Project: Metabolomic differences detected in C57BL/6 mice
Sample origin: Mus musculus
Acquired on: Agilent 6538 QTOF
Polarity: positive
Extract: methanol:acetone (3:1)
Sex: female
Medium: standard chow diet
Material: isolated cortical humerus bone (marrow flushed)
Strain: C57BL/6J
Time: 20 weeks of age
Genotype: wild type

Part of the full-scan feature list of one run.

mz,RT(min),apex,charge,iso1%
114.088,20.80,1.7e3,-,-
200.896,20.82,1.4e3,-,-
198.905,20.85,1.6e3,-,-
191.933,20.85,1.5e3,-,-
170.909,20.87,1.6e3,-,-
193.923,20.89,8.2e3,-,-
301.140,20.89,1.8e3,-,-
176.926,20.91,3.4e3,-,-
266.886,20.91,2.2e3,-,-
288.824,20.91,2.0e3,-,-
161.977,20.94,4.0e3,-,-
254.838,20.94,1.7e3,-,-
297.158,20.94,1.5e3,-,-
296.882,20.96,1.7e3,-,-
244.910,20.98,2.3e3,-,-
215.119,20.98,1.6e3,-,-
146.897,21.00,2.2e3,-,-
301.134,21.00,1.8e3,-,-
217.097,21.03,4.4e3,-,-
285.271,21.03,2.5e3,1,30
195.904,21.03,1.9e3,-,-
277.210,21.03,1.5e3,-,-
125.091,21.05,2.3e3,-,-
150.912,21.05,1.9e3,-,-
138.932,21.05,1.7e3,-,-
278.869,21.05,1.5e3,-,-
142.974,21.07,4.4e3,-,-
114.951,21.07,3.8e3,-,-
168.933,21.07,2.1e3,-,-
250.878,21.10,2.1e3,-,-
353.263,21.12,2.9e3,-,-
228.975,21.14,1.8e3,-,-
195.909,21.14,1.8e3,-,-
150.908,21.14,1.7e3,-,-
295.147,21.16,2.1e3,-,-
250.174,21.16,1.3e3,-,-
136.057,21.19,4.0e3,-,-
130.998,21.19,4.0e3,-,-
143.995,21.19,2.0e3,-,-
298.869,21.19,1.5e3,-,-
149.042,21.21,1.7e3,-,-
297.164,21.21,1.7e3,-,-
128.069,21.21,1.4e3,-,-
246.906,21.23,1.5e3,-,-
266.880,21.23,1.3e3,-,-
257.242,21.28,4.3e3,-,-
137.102,21.28,1.6e3,-,-
267.261,21.28,1.4e3,-,-
243.882,21.30,1.5e3,-,-
277.205,21.30,1.4e3,-,-
323.221,21.30,1.4e3,-,-
363.845,21.32,1.6e3,-,-
413.261,21.34,3.0e3,-,-
111.943,21.34,1.5e3,-,-
256.885,21.34,1.4e3,-,-
291.187,21.34,1.3e3,-,-
245.095,21.39,1.6e3,-,-
205.905,21.39,1.3e3,-,-
212.135,21.41,1.3e3,-,-
110.056,21.44,1.6e3,-,-
138.097,21.46,4.8e3,-,-
146.897,21.46,1.6e3,-,-
248.893,21.46,1.5e3,-,-
174.148,21.50,3.0e3,-,-
214.910,21.53,2.2e3,-,-
425.210,21.57,1.5e3,-,-
319.219,21.57,1.4e3,-,-
166.133,21.57,1.3e3,-,-
114.955,21.59,1.6e3,-,-
305.154,21.59,1.4e3,-,-
243.888,21.62,2.2e3,-,-
144.062,21.64,1.4e3,-,-
301.846,21.66,1.3e3,-,-
131.927,21.71,1.6e3,-,-
112.954,21.71,1.4e3,-,-
115.960,21.71,1.3e3,-,-
111.940,21.75,1.8e3,-,-
328.860,21.78,1.9e3,-,-
132.099,21.80,1.8e3,-,-
172.093,21.80,1.3e3,-,-
297.158,21.82,1.4e3,-,-
381.291,21.84,1.6e3,-,-
267.113,21.84,1.5e3,-,-
269.129,21.84,1.5e3,-,-
107.070,21.84,1.4e3,-,-
353.256,21.84,1.4e3,-,-
148.110,21.87,2.3e3,-,-
285.276,21.87,1.3e3,-,-
305.148,21.89,2.1e3,-,-
307.864,21.89,1.6e3,-,-
454.832,21.89,1.3e3,-,-
142.945,21.91,6.7e3,-,-
671.563,21.91,1.6e3,-,-
695.567,21.91,1.5e3,1,57
284.883,21.98,2.0e3,-,-
151.117,21.98,1.3e3,-,-
450.798,21.98,1.3e3,-,-
222.885,22.00,2.0e3,-,-
306.864,22.00,1.6e3,-,-
536.769,22.00,1.5e3,1,56
